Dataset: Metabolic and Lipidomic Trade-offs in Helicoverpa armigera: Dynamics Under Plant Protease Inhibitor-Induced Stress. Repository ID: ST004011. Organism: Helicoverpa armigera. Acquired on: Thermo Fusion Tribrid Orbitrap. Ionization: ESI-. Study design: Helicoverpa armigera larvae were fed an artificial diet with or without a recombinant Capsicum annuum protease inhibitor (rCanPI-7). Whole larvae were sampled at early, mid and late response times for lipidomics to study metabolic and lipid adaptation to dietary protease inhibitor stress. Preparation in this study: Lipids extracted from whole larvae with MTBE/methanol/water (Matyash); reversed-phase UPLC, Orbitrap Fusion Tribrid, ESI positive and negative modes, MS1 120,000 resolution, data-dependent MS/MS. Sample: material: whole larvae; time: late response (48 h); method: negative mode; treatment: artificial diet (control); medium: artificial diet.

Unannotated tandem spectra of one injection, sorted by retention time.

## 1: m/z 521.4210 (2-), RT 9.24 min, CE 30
strong (>30%): 112.9854 180.9728 248.9604
medium (5-30%): 173.4859 239.1652 281.2486 316.9471

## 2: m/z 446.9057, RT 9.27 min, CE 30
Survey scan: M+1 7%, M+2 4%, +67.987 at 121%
strong (>30%): 174.9559
medium (5-30%): 146.9607 242.9433

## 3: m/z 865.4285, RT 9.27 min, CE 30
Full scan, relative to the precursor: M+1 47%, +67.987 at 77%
strong (>30%): 112.9854 148.8180 148.8255 148.8346 148.8428 148.8506 311.2219 615.4583
medium (5-30%): 148.8102 148.8586 148.8654 148.8812 190.1203 228.1690 281.7862 300.1069 333.2037 349.2355 399.1508 448.6658 661.5184 730.4106

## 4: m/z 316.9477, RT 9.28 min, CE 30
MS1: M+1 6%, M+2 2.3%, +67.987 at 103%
strong (>30%): 112.9854

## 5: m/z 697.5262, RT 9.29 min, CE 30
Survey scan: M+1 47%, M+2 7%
strong (>30%): 281.2483 441.2868 459.2981 493.3361
medium (5-30%): 79.9644 85.0187 89.9916 104.1051 136.1091 151.8999 154.0476 161.1650 168.1533 218.0997 222.0698 321.1182

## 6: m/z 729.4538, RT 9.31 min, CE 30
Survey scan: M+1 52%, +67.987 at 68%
strong (>30%): 112.9855 281.2486 311.2231 615.4618
medium (5-30%): 81.9550 92.1220 97.0593 193.0842 233.1154 330.6757 333.2051 341.7521 349.2357 407.2494 533.8486 661.5175

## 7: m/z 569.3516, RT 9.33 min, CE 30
strong (>30%): 313.2391 353.3426 569.3517
medium (5-30%): 92.9277 102.9565 148.8091 148.8175 148.8252 148.8341 148.8424 148.8503 148.8588 148.8655 218.7485 228.9024 255.2329 311.2229 312.2256 345.1431 446.4203 505.4411 521.7909

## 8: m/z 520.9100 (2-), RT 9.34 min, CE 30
strong (>30%): 112.9854 180.9729 248.9604
medium (5-30%): 173.4883 316.9475

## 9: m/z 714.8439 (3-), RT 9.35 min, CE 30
strong (>30%): 173.4877 238.9318 279.2326 306.9190
medium (5-30%): 102.9565 103.2136 109.9687 117.7199 118.3224 180.9728 193.5894 217.1941 248.9602 316.9476 374.9067 382.1237 442.8950 537.1684 582.3270 603.0656 697.8954 1124.1006

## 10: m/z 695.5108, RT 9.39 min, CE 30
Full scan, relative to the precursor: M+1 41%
strong (>30%): 148.8187 148.8268 148.8360 148.8441 148.8521 281.2487 311.2220
medium (5-30%): 102.9567 107.1042 148.8109 148.8599 333.8820 439.2704 458.5503

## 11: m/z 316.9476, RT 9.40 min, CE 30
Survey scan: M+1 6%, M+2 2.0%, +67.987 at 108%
strong (>30%): 112.9853

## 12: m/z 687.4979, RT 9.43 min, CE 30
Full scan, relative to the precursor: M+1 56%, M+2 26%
strong (>30%): 127.0509 145.0618 189.8058 199.7973 279.2322 317.1210 406.8581 407.2902 538.3942

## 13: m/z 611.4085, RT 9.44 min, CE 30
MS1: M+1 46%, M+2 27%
strong (>30%): 188.1157 216.1942 225.1193 398.1503 568.5722

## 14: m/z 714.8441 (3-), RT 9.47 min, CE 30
strong (>30%): 173.4828 173.4925 238.9316 279.2330 306.9188
medium (5-30%): 76.1397 101.5948 103.3655 112.9854 170.9440 242.8889 248.9604 316.9480 374.9053 413.8725 436.2267 765.1480 789.4357 984.0753 1137.8116 1386.3936 1618.2550

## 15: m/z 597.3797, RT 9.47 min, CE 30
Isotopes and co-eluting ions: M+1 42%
strong (>30%): 195.0298 597.3798
medium (5-30%): 151.0399 179.0354 419.3544
weak (<5%): 142.0355

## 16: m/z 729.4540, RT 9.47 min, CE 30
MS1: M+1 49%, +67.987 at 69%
strong (>30%): 112.9853 281.2484 311.2226 349.2357 615.4618 661.5157
medium (5-30%): 88.9193 177.2113 233.1149 374.1425 376.9721 479.7965 498.7414 561.2530 570.3004

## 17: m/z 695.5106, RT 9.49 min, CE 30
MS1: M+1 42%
strong (>30%): 281.2486 311.2230
medium (5-30%): 298.7780 299.0245 344.1236 488.8118 575.3387 604.6166
weak (<5%): 261.7441 375.7823

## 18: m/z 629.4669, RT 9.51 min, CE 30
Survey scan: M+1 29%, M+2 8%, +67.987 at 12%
strong (>30%): 140.0116 629.4669
medium (5-30%): 78.9586 186.8372 225.8356 236.9098 247.7864 281.2480 311.2230 403.0482 493.3352 553.2311
weak (<5%): 87.8879

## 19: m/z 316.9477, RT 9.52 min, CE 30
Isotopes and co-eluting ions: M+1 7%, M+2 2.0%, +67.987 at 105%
strong (>30%): 112.9853

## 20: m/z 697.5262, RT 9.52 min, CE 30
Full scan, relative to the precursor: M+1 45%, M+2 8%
strong (>30%): 281.2486 493.3364 629.4649
medium (5-30%): 77.9787 99.1062 158.1578 192.0752 273.3081 435.9349 441.2870 459.2950 697.5280

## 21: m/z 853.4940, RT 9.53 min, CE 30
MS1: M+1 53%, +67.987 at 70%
strong (>30%): 112.9854
medium (5-30%): 101.1018 109.9154 176.2050 231.8139 311.7446 390.9799 407.3773 485.7355 581.2078 657.4973 751.1625 848.9822

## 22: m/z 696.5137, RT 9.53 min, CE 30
strong (>30%): 281.2487 282.2517 311.2216 312.2269
medium (5-30%): 85.9138 86.9709 110.1280 116.0060 165.1005 316.9238

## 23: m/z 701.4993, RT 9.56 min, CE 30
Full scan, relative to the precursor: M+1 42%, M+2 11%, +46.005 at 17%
strong (>30%): 151.0399 255.2327
medium (5-30%): 98.9544 110.0826 199.0867 209.0769 293.2123 347.1847 445.2597 492.6530 655.4226 661.8807

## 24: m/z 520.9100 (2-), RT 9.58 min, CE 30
strong (>30%): 112.9854 180.9728 248.9604
medium (5-30%): 173.4859 316.9476

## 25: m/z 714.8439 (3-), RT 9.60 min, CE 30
strong (>30%): 148.8316 238.9319 248.9606 279.2336 306.9186
medium (5-30%): 102.9565 148.8082 148.8140 148.8199 148.8255 148.8383 148.8438 148.8497 170.9440 173.4841 173.4928 195.2290 316.9482 374.9050 668.5112 1694.2743 1932.9623

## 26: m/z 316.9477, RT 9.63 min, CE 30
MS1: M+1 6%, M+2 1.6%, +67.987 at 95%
strong (>30%): 112.9854

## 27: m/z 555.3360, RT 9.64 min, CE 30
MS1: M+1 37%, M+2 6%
strong (>30%): 339.3264 555.3359
medium (5-30%): 350.8424
weak (<5%): 82.9097 109.8598 188.1112

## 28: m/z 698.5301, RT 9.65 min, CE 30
strong (>30%): 80.8739 90.0687 99.1113 180.0083 246.2717 267.9644 282.2526 349.7465 460.9110 494.3419 567.9783 662.5240

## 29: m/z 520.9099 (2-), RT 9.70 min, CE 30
strong (>30%): 112.9854 180.9729 248.9604
medium (5-30%): 173.4896 316.9481

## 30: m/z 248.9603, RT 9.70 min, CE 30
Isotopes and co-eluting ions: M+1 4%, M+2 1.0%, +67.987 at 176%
strong (>30%): 112.9854

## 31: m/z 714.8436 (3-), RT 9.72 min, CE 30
strong (>30%): 148.8292 148.8365 173.4874 238.9316 279.2331 306.9192
medium (5-30%): 102.9564 112.9856 148.8120 148.8180 148.8238 148.8421 148.8477 167.5847 170.9439 229.1409 248.9601 316.9486 374.9069 398.4965 625.6403 1762.6638

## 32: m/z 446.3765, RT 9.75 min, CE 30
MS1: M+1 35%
strong (>30%): 446.3764
medium (5-30%): 148.8361
weak (<5%): 89.0989 107.1124 148.8113 148.8189 148.8271 148.8439 148.8520 163.0762 192.2126 274.2444 304.3555

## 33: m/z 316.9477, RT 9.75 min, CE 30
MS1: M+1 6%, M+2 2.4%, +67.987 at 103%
strong (>30%): 112.9854

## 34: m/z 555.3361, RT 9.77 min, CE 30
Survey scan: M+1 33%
strong (>30%): 555.3361
medium (5-30%): 79.8906 101.0587 123.9748 159.1772 339.3267 406.4171

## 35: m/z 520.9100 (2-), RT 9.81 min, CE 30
strong (>30%): 112.9854 180.9729 248.9604
medium (5-30%): 173.4912 316.9480

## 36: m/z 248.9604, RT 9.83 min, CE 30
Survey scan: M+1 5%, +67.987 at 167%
strong (>30%): 112.9854
medium (5-30%): 173.4840 173.4937

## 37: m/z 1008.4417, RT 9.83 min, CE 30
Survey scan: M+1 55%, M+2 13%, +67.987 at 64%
strong (>30%): 112.9854 277.2172 279.2326 736.4930
medium (5-30%): 146.9743 203.7638 321.8474 354.8134 390.2678 407.0397 474.2620 476.2798 527.9669

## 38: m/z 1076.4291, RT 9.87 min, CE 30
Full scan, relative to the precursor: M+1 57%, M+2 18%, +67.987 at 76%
strong (>30%): 112.9853 148.8109 148.8186 148.8261 148.8342 148.8420 148.8498 277.2172 279.2331 736.4927
medium (5-30%): 107.9667 148.8567 148.8644 148.8861 222.8768 284.8188 568.9149 590.6521 718.4268 768.3270 987.6940 988.1947

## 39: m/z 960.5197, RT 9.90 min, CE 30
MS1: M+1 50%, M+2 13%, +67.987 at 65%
strong (>30%): 112.9854

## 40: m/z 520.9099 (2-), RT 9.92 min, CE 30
strong (>30%): 112.9854 180.9729 248.9604
medium (5-30%): 173.4892
weak (<5%): 91.7408 131.6848 149.3777 316.9461 380.1485 712.2141 736.4415 755.9716

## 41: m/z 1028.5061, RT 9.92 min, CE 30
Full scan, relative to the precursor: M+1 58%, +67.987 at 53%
strong (>30%): 112.9854
medium (5-30%): 180.9724 406.3379
weak (<5%): 252.2899 406.3069 461.1165

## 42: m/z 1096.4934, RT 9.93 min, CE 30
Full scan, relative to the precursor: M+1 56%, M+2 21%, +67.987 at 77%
strong (>30%): 112.9853
medium (5-30%): 91.9381 113.1083 173.1690 180.9731 188.1558 239.0907 248.9600 263.9673 283.9060 437.8929 868.5532

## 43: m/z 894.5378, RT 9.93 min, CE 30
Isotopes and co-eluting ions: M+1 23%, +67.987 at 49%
strong (>30%): 112.9854 148.8113 148.8192 148.8265 148.8349 148.8426
medium (5-30%): 137.8942 148.1454 148.8502 148.8578 291.2311 294.2146 486.6573 546.5687 590.3738

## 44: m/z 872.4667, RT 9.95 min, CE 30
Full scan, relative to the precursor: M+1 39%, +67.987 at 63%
strong (>30%): 277.2170 279.2329
medium (5-30%): 91.1294 112.9853 114.9417 129.8374 171.0016 736.4927
weak (<5%): 87.0513 94.9030 123.0674 418.4938 444.1629 648.1609

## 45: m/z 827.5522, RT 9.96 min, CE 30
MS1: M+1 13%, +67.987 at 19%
strong (>30%): 277.2173 278.2209 279.2343 280.2367 281.2381
medium (5-30%): 91.1105 121.9068 165.0785 211.8916 272.9887 282.2417 341.0059 386.2585 407.1127 767.5311 822.3356

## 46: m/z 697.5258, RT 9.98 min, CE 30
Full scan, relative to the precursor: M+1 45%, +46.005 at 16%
strong (>30%): 86.9743 228.2597 260.9343 272.7206 335.3172

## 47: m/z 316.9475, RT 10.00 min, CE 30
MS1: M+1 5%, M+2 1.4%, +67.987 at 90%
strong (>30%): 112.9853

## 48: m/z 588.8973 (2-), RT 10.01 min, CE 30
strong (>30%): 112.9853 180.9728 248.9602
medium (5-30%): 80.0676 90.9993 115.6131 128.0289 173.4846 189.9443 230.2385 308.0764 316.9479 343.1270 365.8477 373.2881 409.6592 409.6990 424.6587 540.2997 920.9892 936.8289
weak (<5%): 106.0745

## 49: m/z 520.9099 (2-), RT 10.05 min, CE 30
strong (>30%): 112.9853 180.9729 248.9602
medium (5-30%): 173.4845 173.4936

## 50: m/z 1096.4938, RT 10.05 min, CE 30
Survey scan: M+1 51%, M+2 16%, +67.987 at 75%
strong (>30%): 112.9854 148.8362
medium (5-30%): 119.8555 148.8118 148.8194 148.8273 148.8442 148.8520 148.8594 180.9726 248.9601 334.3261 342.3112 374.7552 379.3655 438.3411 887.8764

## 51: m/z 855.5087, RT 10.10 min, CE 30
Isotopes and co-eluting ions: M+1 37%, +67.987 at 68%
strong (>30%): 112.9854
medium (5-30%): 122.0404 180.9724 256.0641 279.2011 363.9740 380.2358 659.5121 756.1058 818.0734

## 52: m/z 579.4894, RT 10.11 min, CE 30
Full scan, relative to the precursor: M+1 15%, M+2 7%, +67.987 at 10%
strong (>30%): 281.2488 282.2520 283.2549 295.2275 296.2309
medium (5-30%): 149.1072 180.9269 196.1421 213.9769 278.2207 280.2369 297.2338 298.2464 299.2592 313.2379 314.2415 315.2446 399.3652 409.0572 462.5416 470.5084 579.4947

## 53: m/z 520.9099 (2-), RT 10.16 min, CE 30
strong (>30%): 112.9853 180.9727 248.9603
medium (5-30%): 173.4903 316.9477

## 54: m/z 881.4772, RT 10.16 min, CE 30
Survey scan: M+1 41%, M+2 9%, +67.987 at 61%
strong (>30%): 255.2327 279.2327 745.5021
medium (5-30%): 76.0254 100.9188 112.0401 112.9727 112.9854 120.1625 123.9418 152.9956 367.7477 428.7418

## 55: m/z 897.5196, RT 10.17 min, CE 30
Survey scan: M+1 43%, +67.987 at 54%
strong (>30%): 112.9854
medium (5-30%): 75.9864 86.1061 152.9953 168.0426 171.8601 279.2323 313.9770 645.8112 701.5244

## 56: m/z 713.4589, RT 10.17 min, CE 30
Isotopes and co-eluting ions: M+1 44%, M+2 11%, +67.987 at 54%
strong (>30%): 112.9855 253.2173 254.2208 279.2328 280.2363 281.2483 295.2275 577.4836 599.4662
medium (5-30%): 86.0242 184.8272 226.9293 277.2175 294.2600 313.2387 406.1237 406.2373 547.1409 600.7893

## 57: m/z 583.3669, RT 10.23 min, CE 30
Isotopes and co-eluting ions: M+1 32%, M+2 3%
strong (>30%): 367.3579 583.3672
medium (5-30%): 174.9557 242.9438
weak (<5%): 75.0939 75.8953 91.0727 111.9852 238.0430 304.0364 464.8010 532.1462 552.7303

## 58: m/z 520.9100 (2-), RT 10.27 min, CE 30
strong (>30%): 112.9854 180.9729 248.9603
medium (5-30%): 173.4903
weak (<5%): 316.9475

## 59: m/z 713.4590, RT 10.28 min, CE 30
strong (>30%): 253.2172 254.2205 279.2329 280.2361
medium (5-30%): 112.9854 140.0115 277.2171 281.2480 295.2277 599.4658 645.4976
weak (<5%): 278.2207 450.2629 577.4833

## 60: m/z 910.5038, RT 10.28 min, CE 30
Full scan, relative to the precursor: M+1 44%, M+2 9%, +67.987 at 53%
strong (>30%): 112.9854
medium (5-30%): 409.1045 409.1331 469.4083 524.7235 682.9952 854.6256

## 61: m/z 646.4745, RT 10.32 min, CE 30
strong (>30%): 140.0114 277.1227 278.1258 281.2483 282.2520 295.2279 296.2310 600.4695
medium (5-30%): 78.9586 102.0427 118.8952 120.9607 124.9428 139.0065 243.0852 243.2752 277.2166 373.7477 380.2392 406.4004 578.4872 641.9952

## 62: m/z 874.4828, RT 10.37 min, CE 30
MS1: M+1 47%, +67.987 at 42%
strong (>30%): 279.2327
medium (5-30%): 738.5076
weak (<5%): 476.2780

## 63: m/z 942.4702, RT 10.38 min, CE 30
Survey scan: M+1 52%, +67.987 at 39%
strong (>30%): 279.2328
medium (5-30%): 112.9853 476.2791 738.5070
